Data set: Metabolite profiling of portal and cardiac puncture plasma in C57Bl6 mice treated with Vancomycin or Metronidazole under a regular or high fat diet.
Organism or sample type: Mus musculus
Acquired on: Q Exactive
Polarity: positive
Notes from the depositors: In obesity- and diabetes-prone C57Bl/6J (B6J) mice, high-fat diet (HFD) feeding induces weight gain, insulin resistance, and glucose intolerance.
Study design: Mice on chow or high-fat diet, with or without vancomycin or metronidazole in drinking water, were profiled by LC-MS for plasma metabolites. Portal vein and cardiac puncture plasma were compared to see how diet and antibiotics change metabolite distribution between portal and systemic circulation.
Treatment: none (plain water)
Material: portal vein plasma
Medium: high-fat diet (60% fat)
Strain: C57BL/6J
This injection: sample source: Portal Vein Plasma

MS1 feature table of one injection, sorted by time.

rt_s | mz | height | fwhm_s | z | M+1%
422 | 391.281 | 2.2e5 | 25 | - | -
422 | 116.081 | 7.5e5 | 1 | - | -
422 | 226.950 | 6.3e5 | 6 | - | -
422 | 203.222 | 5.4e5 | 11 | - | -
422 | 173.077 | 4.9e5 | 4 | 1 | 8
422 | 217.103 | 4.3e5 | 4 | 1 | 10
422 | 173.200 | 2.5e5 | 21 | - | -
422 | 145.169 | 2.4e5 | 12 | 1 | 19
423 | 81.017 | 6.3e5 | 1 | - | -
423 | 151.096 | 3.2e5 | 21 | - | -
423 | 83.060 | 2.9e5 | 3 | - | -
423 | 100.111 | 2.2e5 | 6 | - | -
423 | 240.179 | 1.9e5 | 13 | - | -
423 | 86.096 | 1.5e6 | 1 | - | -
423 | 102.127 | 9.4e5 | 2 | 1 | 9
423 | 143.153 | 3.1e5 | 22 | - | -
423 | 246.077 | 2.0e5 | 20 | - | -
423 | 90.091 | 5.5e5 | 4 | - | -
423 | 141.000 | 3.1e5 | 24 | - | -
423 | 160.107 | 1.1e6 | 3 | 1 | 7
423 | 146.979 | 2.2e5 | 5 | - | -
423 | 214.140 | 1.7e5 | 3 | 1 | 17
424 | 116.081 | 9.3e5 | 2 | 1 | 5
424 | 192.158 | 1.3e6 | 4 | 1 | 12
424 | 81.017 | 6.2e5 | 5 | - | -
424 | 144.981 | 2.9e5 | 7 | - | -
424 | 780.544 | 2.1e5 | 4 | 1 | 51
424 | 171.145 | 1.8e5 | 2 | - | -
425 | 312.038 | 3.3e5 | 4 | - | -
425 | 133.107 | 1.9e5 | 4 | - | -
425 | 237.085 | 3.7e5 | 3 | 1 | 15
425 | 72.080 | 1.8e5 | 3 | - | -
425 | 244.051 | 2.2e5 | 4 | - | -
426 | 87.099 | 8.1e5 | 3 | - | -
426 | 329.140 | 5.3e5 | 3 | 1 | 12
426 | 133.098 | 3.8e5 | 3 | 1 | 5
426 | 482.216 | 2.3e5 | 3 | - | -
426 | 397.127 | 2.2e5 | 3 | 1 | 21
426 | 171.098 | 3.0e5 | 4 | - | -
426 | 173.127 | 2.4e5 | 3 | - | -
427 | 118.097 | 5.9e5 | 3 | - | -
427 | 134.107 | 2.6e5 | 4 | - | -
427 | 75.099 | 6.2e5 | 8 | - | -
427 | 116.143 | 1.8e5 | 4 | - | -
428 | 102.127 | 8.2e5 | 4 | - | -
428 | 133.031 | 5.8e5 | 1 | - | -
428 | 797.646 | 2.4e5 | 5 | 1 | 57
428 | 87.292 | 1.9e5 | 2 | - | -
428 | 75.099 | 6.6e5 | 3 | - | -
428 | 784.633 | 6.1e5 | 4 | - | -
429 | 189.086 | 4.5e5 | 4 | 1 | 11
429 | 783.630 | 1.2e6 | 5 | - | -
429 | 130.086 | 8.4e5 | 1 | 1 | 9
429 | 652.406 | 6.0e5 | 4 | 1 | 29
429 | 288.201 | 1.8e5 | 3 | - | -
430 | 799.661 | 1.4e6 | 6 | - | -
430 | 736.426 | 1.1e6 | 4 | 1 | 35
430 | 87.292 | 2.6e5 | 3 | - | -
430 | 148.042 | 1.7e6 | 5 | 1 | 5
430 | 377.230 | 1.7e6 | 4 | 2 | 41
430 | 130.086 | 1.1e6 | 1 | 1 | 7
430 | 166.052 | 6.3e5 | 5 | - | -
430 | 369.219 | 1.8e5 | 4 | - | -
430 | 194.021 | 5.6e5 | 4 | 1 | 7
430 | 170.024 | 1.9e5 | 4 | - | -
430 | 741.382 | 1.9e5 | 4 | - | -
430 | 133.031 | 2.0e6 | 3 | 1 | 6
430 | 104.052 | 6.4e5 | 4 | 1 | 6
431 | 368.717 | 4.4e5 | 4 | 1 | 13
431 | 344.226 | 2.7e5 | 4 | 1 | 19
431 | 405.116 | 2.4e5 | 5 | 2 | 52
431 | 152.053 | 5.5e5 | 4 | 1 | 6
431 | 771.630 | 5.2e5 | 5 | 1 | 43
431 | 302.194 | 2.5e5 | 4 | 1 | 18
431 | 757.614 | 1.6e6 | 4 | 1 | 49
432 | 773.646 | 1.3e6 | 6 | 1 | 47
432 | 781.612 | 3.8e5 | 5 | 1 | 48
432 | 779.596 | 2.3e5 | 4 | 1 | 64
432 | 114.091 | 2.9e5 | 5 | - | -
432 | 273.088 | 3.0e5 | 3 | 1 | 14
432 | 759.630 | 2.7e6 | 5 | 1 | 51
432 | 87.516 | 2.0e5 | 5 | - | -
433 | 745.615 | 4.3e5 | 4 | - | -
433 | 133.098 | 2.2e5 | 4 | - | -
433 | 192.158 | 3.7e5 | 4 | - | -
434 | 176.065 | 3.0e6 | 3 | 1 | 7
434 | 329.140 | 3.8e5 | 3 | 1 | 18
434 | 746.620 | 1.9e5 | 4 | - | -
434 | 397.127 | 1.7e5 | 3 | - | -
434 | 727.563 | 5.1e5 | 8 | 1 | 45
434 | 244.052 | 1.8e5 | 3 | - | -
434 | 364.103 | 5.4e5 | 6 | 1 | 21
434 | 312.038 | 2.8e5 | 4 | - | -
435 | 729.584 | 2.0e6 | 4 | 1 | 44
435 | 753.580 | 4.7e5 | 4 | 1 | 50
435 | 114.091 | 3.9e5 | 4 | - | -
435 | 751.565 | 2.8e5 | 4 | - | -
435 | 80.024 | 2.5e5 | 4 | - | -
436 | 102.127 | 8.1e5 | 2 | - | -
436 | 717.584 | 4.3e5 | 5 | 1 | 46
436 | 78.171 | 3.6e5 | 2 | - | -
437 | 123.091 | 8.2e5 | 5 | 1 | 8
437 | 78.284 | 4.3e5 | 3 | - | -
437 | 78.283 | 2.9e5 | 2 | - | -
438 | 102.127 | 7.8e5 | 2 | - | -
438 | 114.091 | 5.9e5 | 4 | 1 | 8
438 | 726.052 | 3.0e5 | 4 | 1 | 15
438 | 78.171 | 8.2e5 | 4 | - | -
438 | 443.295 | 4.6e5 | 3 | 1 | 24
438 | 130.108 | 3.8e5 | 5 | - | -
438 | 236.163 | 2.2e5 | 3 | 1 | 13
438 | 343.283 | 2.1e5 | 4 | 2 | 54
438 | 78.173 | 1.2e6 | 4 | - | -
438 | 184.072 | 8.3e5 | 13 | 1 | 6
438 | 741.523 | 2.0e5 | 4 | - | -
439 | 77.949 | 2.2e5 | 2 | - | -
439 | 357.233 | 3.6e5 | 4 | 1 | 17
439 | 696.432 | 2.5e5 | 4 | - | -
439 | 780.451 | 5.1e5 | 3 | 1 | 34
439 | 719.564 | 2.9e5 | 4 | 1 | 47
439 | 390.730 | 4.1e5 | 3 | 1 | 9
439 | 165.113 | 1.7e5 | 21 | - | -
440 | 689.553 | 2.8e6 | 3 | 1 | 42
440 | 90.976 | 2.0e6 | 1 | - | -
440 | 399.243 | 1.9e6 | 4 | 2 | 36
440 | 794.540 | 2.5e5 | 6 | - | -
441 | 675.537 | 6.3e5 | 4 | 1 | 40
441 | 785.406 | 3.0e5 | 4 | 1 | 38
441 | 401.721 | 4.5e5 | 3 | 2 | 33
441 | 85.076 | 1.9e5 | 4 | - | -
441 | 102.127 | 1.1e6 | 4 | - | -
441 | 793.537 | 5.9e5 | 6 | - | -
441 | 404.198 | 1.8e5 | 2 | 2 | 44
441 | 723.535 | 1.0e6 | 5 | 1 | 46
442 | 711.535 | 1.5e6 | 3 | 1 | 37
442 | 779.521 | 2.7e5 | 3 | 1 | 29
442 | 791.521 | 2.6e5 | 4 | 1 | 42
443 | 697.519 | 1.3e6 | 2 | 1 | 39
443 | 232.114 | 1.2e6 | 3 | 1 | 7
443 | 90.972 | 3.1e5 | 6 | - | -
443 | 765.506 | 2.7e5 | 2 | 1 | 53
443 | 102.127 | 1.3e6 | 3 | 1 | 8
443 | 668.864 | 1.6e6 | 6 | 1 | 16
443 | 364.928 | 9.3e5 | 6 | - | -
443 | 636.876 | 5.1e5 | 6 | - | -
443 | 78.094 | 3.0e5 | 2 | - | -
443 | 703.358 | 6.1e5 | 5 | - | -
443 | 158.970 | 4.7e5 | 7 | - | -
443 | 366.119 | 2.4e5 | 2 | - | -
443 | 78.092 | 1.7e5 | 6 | - | -
444 | 74.096 | 2.5e6 | 2 | - | -
444 | 105.042 | 5.6e5 | 7 | - | -
444 | 304.057 | 2.6e5 | 3 | - | -
444 | 270.976 | 1.9e5 | 7 | - | -
444 | 736.851 | 2.1e6 | 6 | 1 | 15
444 | 101.003 | 5.2e5 | 6 | - | -
444 | 600.878 | 3.8e5 | 5 | - | -
444 | 403.052 | 1.7e5 | 3 | - | -
444 | 160.967 | 7.4e5 | 6 | - | -
444 | 70.540 | 3.6e5 | 6 | - | -
444 | 277.096 | 2.0e5 | 4 | - | -
445 | 567.888 | 1.5e6 | 6 | 1 | 41
445 | 669.366 | 3.4e5 | 6 | - | -
445 | 236.070 | 1.6e6 | 6 | 1 | 12
445 | 202.179 | 6.0e5 | 4 | - | -
445 | 132.002 | 1.6e6 | 7 | - | -
445 | 135.002 | 4.4e5 | 6 | - | -
445 | 185.114 | 4.5e5 | 7 | - | -
446 | 91.979 | 1.3e6 | 6 | - | -
446 | 92.980 | 5.5e5 | 7 | - | -
446 | 203.222 | 4.4e5 | 4 | - | -
446 | 70.539 | 2.1e5 | 6 | - | -
446 | 159.966 | 1.7e6 | 7 | - | -
446 | 771.345 | 6.4e5 | 6 | - | -
446 | 296.941 | 4.5e5 | 5 | - | -
446 | 78.094 | 3.1e5 | 3 | - | -
446 | 362.947 | 2.8e5 | 6 | - | -
446 | 635.373 | 2.6e5 | 5 | - | -
446 | 85.648 | 2.3e5 | 6 | - | -
446 | 157.083 | 1.9e5 | 3 | - | -
446 | 737.353 | 6.8e5 | 6 | - | -
446 | 772.848 | 3.7e5 | 6 | - | -
446 | 199.989 | 3.2e5 | 7 | - | -
447 | 176.974 | 1.8e5 | 1 | - | -
447 | 630.442 | 4.0e5 | 5 | 1 | 47
448 | 608.461 | 2.3e5 | 3 | - | -
448 | 343.067 | 3.5e5 | 2 | - | -
448 | 299.104 | 8.2e5 | 3 | 1 | 18
448 | 321.085 | 3.3e5 | 2 | - | -
449 | 104.106 | 1.5e6 | 3 | - | -
449 | 173.077 | 8.0e5 | 6 | - | -
449 | 126.127 | 7.4e5 | 4 | 1 | 10
449 | 164.067 | 2.5e5 | 3 | - | -
449 | 145.108 | 1.3e6 | 3 | - | -
449 | 261.129 | 2.5e5 | 11 | - | -
449 | 780.543 | 2.2e5 | 2 | 1 | 36
449 | 628.426 | 2.1e5 | 2 | 1 | 56
450 | 217.103 | 6.5e5 | 11 | 1 | 10
450 | 102.127 | 1.0e6 | 1 | - | -
450 | 423.734 | 3.5e5 | 4 | 2 | 51
450 | 222.078 | 1.9e5 | 2 | - | -
450 | 104.106 | 2.8e6 | 4 | - | -
451 | 126.136 | 1.7e6 | 1 | - | -
451 | 242.924 | 3.0e5 | 4 | - | -
451 | 100.075 | 1.8e5 | 15 | - | -
451 | 366.010 | 7.2e5 | 3 | 1 | 11
451 | 501.984 | 5.1e5 | 3 | 1 | 14
451 | 379.246 | 3.7e5 | 4 | 2 | 37
451 | 569.971 | 2.3e5 | 3 | - | -
451 | 230.036 | 1.9e6 | 3 | - | -
451 | 421.256 | 1.7e6 | 4 | 2 | 42
451 | 433.997 | 6.9e5 | 3 | 1 | 11
451 | 178.992 | 2.9e5 | 8 | - | -
451 | 142.085 | 2.7e5 | 6 | - | -
451 | 606.445 | 2.0e5 | 4 | 1 | 31
451 | 670.398 | 1.8e5 | 2 | 1 | 32
451 | 573.057 | 2.0e5 | 2 | - | -
451 | 203.076 | 1.8e5 | 4 | - | -
452 | 369.096 | 1.5e6 | 3 | 1 | 13
452 | 222.147 | 3.7e5 | 3 | 1 | 16
452 | 437.083 | 3.1e5 | 3 | 1 | 18
452 | 505.070 | 2.5e5 | 3 | 1 | 10
452 | 261.142 | 4.3e5 | 4 | - | -
452 | 412.743 | 1.9e5 | 3 | - | -
452 | 178.023 | 1.9e5 | 4 | - | -
452 | 782.561 | 1.8e5 | 7 | 1 | 50
452 | 301.109 | 1.3e6 | 3 | 1 | 12
452 | 580.430 | 9.3e5 | 3 | 1 | 36
452 | 602.412 | 4.9e5 | 3 | 1 | 38
452 | 440.169 | 4.1e5 | 2 | 1 | 20
452 | 119.083 | 2.1e5 | 3 | - | -
452 | 422.260 | 2.0e5 | 4 | - | -
452 | 306.073 | 8.1e5 | 4 | 1 | 8
452 | 309.159 | 5.2e5 | 3 | 1 | 12
452 | 786.593 | 2.7e5 | 7 | 1 | 56
452 | 448.219 | 2.5e5 | 3 | 1 | 21
452 | 172.152 | 2.1e5 | 13 | - | -
452 | 220.018 | 1.7e5 | 8 | - | -
453 | 377.146 | 5.9e5 | 3 | 1 | 15
453 | 125.129 | 5.4e5 | 2 | - | -
453 | 238.086 | 4.4e5 | 3 | 1 | 6
453 | 758.562 | 3.2e5 | 7 | - | -
453 | 592.332 | 3.1e5 | 4 | - | -
453 | 551.387 | 1.8e5 | 3 | - | -
453 | 572.366 | 4.8e5 | 3 | 1 | 36
453 | 130.086 | 5.4e5 | 5 | - | -
454 | 550.384 | 4.8e5 | 3 | - | -
454 | 658.304 | 4.2e5 | 2 | 1 | 40
454 | 600.397 | 1.7e5 | 3 | 1 | 48
454 | 578.414 | 4.0e5 | 4 | 1 | 33
454 | 254.897 | 1.8e5 | 3 | - | -
455 | 606.291 | 3.0e5 | 2 | 1 | 35
455 | 470.157 | 2.5e5 | 2 | 1 | 21
455 | 118.122 | 1.8e6 | 3 | 1 | 8
455 | 402.169 | 9.8e5 | 3 | 1 | 16
455 | 195.002 | 4.1e5 | 4 | - | -
455 | 173.200 | 2.9e5 | 13 | - | -
455 | 300.902 | 2.7e5 | 3 | - | -
455 | 614.335 | 1.8e5 | 6 | - | -
455 | 173.020 | 8.2e5 | 4 | 1 | 6
455 | 232.916 | 7.7e5 | 5 | - | -
455 | 148.096 | 5.2e5 | 6 | 1 | 8
455 | 216.983 | 2.9e5 | 4 | - | -
455 | 140.999 | 2.9e5 | 9 | - | -
455 | 642.339 | 2.3e5 | 4 | 1 | 32
456 | 132.101 | 1.3e6 | 6 | - | -
456 | 737.385 | 2.3e5 | 3 | 1 | 40
456 | 102.127 | 1.1e6 | 3 | 1 | 8
456 | 382.863 | 2.6e5 | 3 | - | -
456 | 98.984 | 1.8e5 | 5 | - | -
456 | 262.905 | 1.1e6 | 4 | - | -
456 | 548.369 | 7.7e5 | 3 | - | -
456 | 124.937 | 5.1e5 | 5 | - | -
456 | 89.550 | 2.3e5 | 4 | - | -
456 | 478.164 | 2.1e5 | 3 | 1 | 12
456 | 142.086 | 1.7e5 | 3 | - | -
456 | 260.184 | 8.9e5 | 3 | 1 | 16
456 | 81.017 | 4.9e5 | 56 | - | -
456 | 284.887 | 4.5e5 | 3 | - | -
456 | 100.111 | 2.7e5 | 13 | - | -
457 | 132.101 | 1.8e6 | 2 | 1 | 6
457 | 245.074 | 8.7e5 | 16 | - | -
457 | 574.380 | 5.8e5 | 5 | 1 | 33
457 | 195.122 | 4.9e5 | 11 | 1 | 7
457 | 183.974 | 2.8e5 | 5 | - | -
457 | 130.122 | 2.5e5 | 4 | - | -
457 | 240.923 | 2.0e5 | 4 | - | -
457 | 549.372 | 2.6e5 | 4 | - | -
458 | 184.072 | 6.0e5 | 5 | - | -
458 | 400.107 | 1.7e5 | 5 | - | -
458 | 151.096 | 3.1e5 | 11 | - | -
458 | 139.122 | 2.6e5 | 10 | - | -
458 | 634.304 | 3.7e5 | 3 | 1 | 32
458 | 144.981 | 2.0e5 | 10 | - | -
459 | 145.169 | 1.9e5 | 12 | - | -
459 | 206.039 | 1.8e5 | 2 | - | -
459 | 396.161 | 4.8e5 | 2 | 1 | 16
459 | 144.065 | 2.9e5 | 3 | - | -
459 | 443.270 | 7.2e5 | 3 | 2 | 59
459 | 401.259 | 3.5e5 | 3 | 2 | 29
459 | 572.366 | 3.4e5 | 3 | 1 | 42
459 | 278.879 | 2.8e5 | 2 | - | -
459 | 612.319 | 1.8e5 | 2 | 1 | 44
459 | 538.384 | 2.1e6 | 3 | 1 | 32
459 | 550.384 | 1.9e6 | 3 | 1 | 31
459 | 180.903 | 1.2e6 | 2 | - | -
459 | 242.924 | 6.3e5 | 2 | - | -
459 | 650.278 | 3.6e5 | 2 | 1 | 36
459 | 584.289 | 3.1e5 | 2 | 1 | 42
459 | 590.355 | 3.0e5 | 2 | 1 | 30
459 | 248.890 | 2.3e5 | 2 | - | -
460 | 174.895 | 2.5e6 | 1 | - | -
460 | 158.921 | 1.6e6 | 2 | - | -
460 | 264.863 | 3.4e5 | 2 | - | -
460 | 628.294 | 3.0e5 | 2 | 1 | 33
460 | 196.877 | 1.8e6 | 2 | - | -
460 | 510.353 | 2.7e5 | 3 | 1 | 37
460 | 480.342 | 2.3e5 | 3 | 1 | 26
460 | 348.824 | 2.0e5 | 1 | - | -
460 | 258.897 | 1.3e6 | 2 | 1 | 4
460 | 106.950 | 6.4e5 | 7 | - | -
460 | 233.077 | 3.6e5 | 4 | 1 | 6
460 | 342.858 | 3.4e5 | 3 | - | -
460 | 189.051 | 3.2e5 | 3 | - | -
460 | 198.875 | 2.5e5 | 2 | - | -
460 | 277.103 | 1.9e5 | 4 | - | -
461 | 576.338 | 7.4e5 | 3 | 1 | 35
461 | 588.339 | 5.8e5 | 3 | 1 | 33
461 | 280.837 | 5.6e5 | 2 | - | -
461 | 453.734 | 5.1e5 | 3 | 2 | 43
461 | 364.798 | 4.0e5 | 2 | - | -
461 | 644.269 | 4.0e5 | 2 | 1 | 37
461 | 237.986 | 2.1e5 | 2 | - | -
461 | 190.911 | 3.0e6 | 5 | 1 | 2
461 | 214.849 | 8.4e5 | 3 | - | -
461 | 176.893 | 4.6e5 | 4 | - | -
461 | 510.780 | 3.5e5 | 4 | - | -
461 | 448.759 | 1.9e5 | 2 | - | -
461 | 296.811 | 8.1e5 | 4 | - | -
461 | 426.819 | 3.5e5 | 4 | - | -
461 | 442.793 | 1.6e6 | 4 | 1 | 6
461 | 380.772 | 6.2e5 | 3 | - | -
461 | 464.199 | 4.3e5 | 2 | 2 | 47
461 | 298.809 | 3.0e5 | 2 | - | -
461 | 278.867 | 2.2e5 | 2 | - | -
461 | 382.770 | 2.2e5 | 3 | - | -
461 | 594.741 | 2.0e5 | 4 | - | -
461 | 422.188 | 1.8e5 | 2 | 2 | 34
462 | 526.754 | 1.3e6 | 4 | 1 | 7
462 | 610.713 | 5.8e5 | 3 | - | -
462 | 464.733 | 2.9e5 | 3 | - | -
462 | 612.712 | 2.3e5 | 3 | - | -
462 | 79.989 | 3.5e5 | 5 | - | -
462 | 710.647 | 5.7e5 | 3 | - | -
462 | 210.881 | 4.4e5 | 3 | - | -
462 | 192.909 | 3.9e5 | 6 | - | -
462 | 546.724 | 3.8e5 | 3 | - | -
462 | 462.763 | 3.6e5 | 3 | - | -
462 | 690.250 | 3.6e5 | 4 | 1 | 46
462 | 694.673 | 3.6e5 | 4 | - | -
462 | 794.608 | 3.4e5 | 2 | - | -
462 | 374.806 | 2.2e6 | 3 | - | -
462 | 358.832 | 1.4e6 | 4 | - | -
462 | 252.044 | 1.0e6 | 5 | - | -
462 | 294.841 | 9.5e5 | 3 | 1 | 5
462 | 626.687 | 8.4e5 | 2 | - | -
462 | 726.212 | 6.5e5 | 3 | - | -
462 | 444.791 | 5.9e5 | 4 | - | -
462 | 628.686 | 4.9e5 | 3 | - | -
462 | 712.646 | 3.9e5 | 3 | - | -
462 | 608.290 | 2.9e5 | 3 | 1 | 44
462 | 778.634 | 2.5e5 | 3 | - | -
462 | 780.632 | 1.7e5 | 2 | - | -
462 | 774.211 | 1.7e5 | 2 | - | -
463 | 607.295 | 1.0e6 | 4 | - | -
463 | 376.804 | 7.9e5 | 3 | - | -
463 | 360.830 | 4.2e5 | 4 | - | -
463 | 796.606 | 2.4e5 | 2 | - | -
463 | 642.252 | 2.1e6 | 3 | 1 | 30
463 | 730.243 | 2.0e6 | 3 | 1 | 30
463 | 86.096 | 1.0e6 | 2 | - | -
463 | 528.753 | 5.0e5 | 4 | - | -
463 | 696.672 | 2.9e5 | 4 | - | -
463 | 254.159 | 2.4e5 | 4 | - | -
463 | 71.808 | 1.8e5 | 3 | - | -
463 | 714.269 | 5.6e5 | 3 | 1 | 34
463 | 126.920 | 4.5e5 | 4 | - | -
463 | 586.324 | 4.2e5 | 4 | 1 | 28
463 | 727.215 | 2.2e5 | 3 | - | -
464 | 120.065 | 2.0e6 | 1 | - | -
464 | 618.252 | 6.7e5 | 4 | 1 | 36
464 | 798.230 | 2.0e5 | 3 | - | -
464 | 74.060 | 3.4e5 | 1 | - | -
464 | 649.284 | 2.9e5 | 3 | - | -
464 | 702.213 | 2.3e5 | 2 | - | -
464 | 549.372 | 2.0e5 | 3 | - | -
464 | 630.309 | 9.5e5 | 5 | 1 | 34
464 | 750.211 | 3.0e5 | 2 | 1 | 37
464 | 506.356 | 2.5e5 | 2 | - | -
464 | 584.307 | 6.1e5 | 4 | 1 | 45
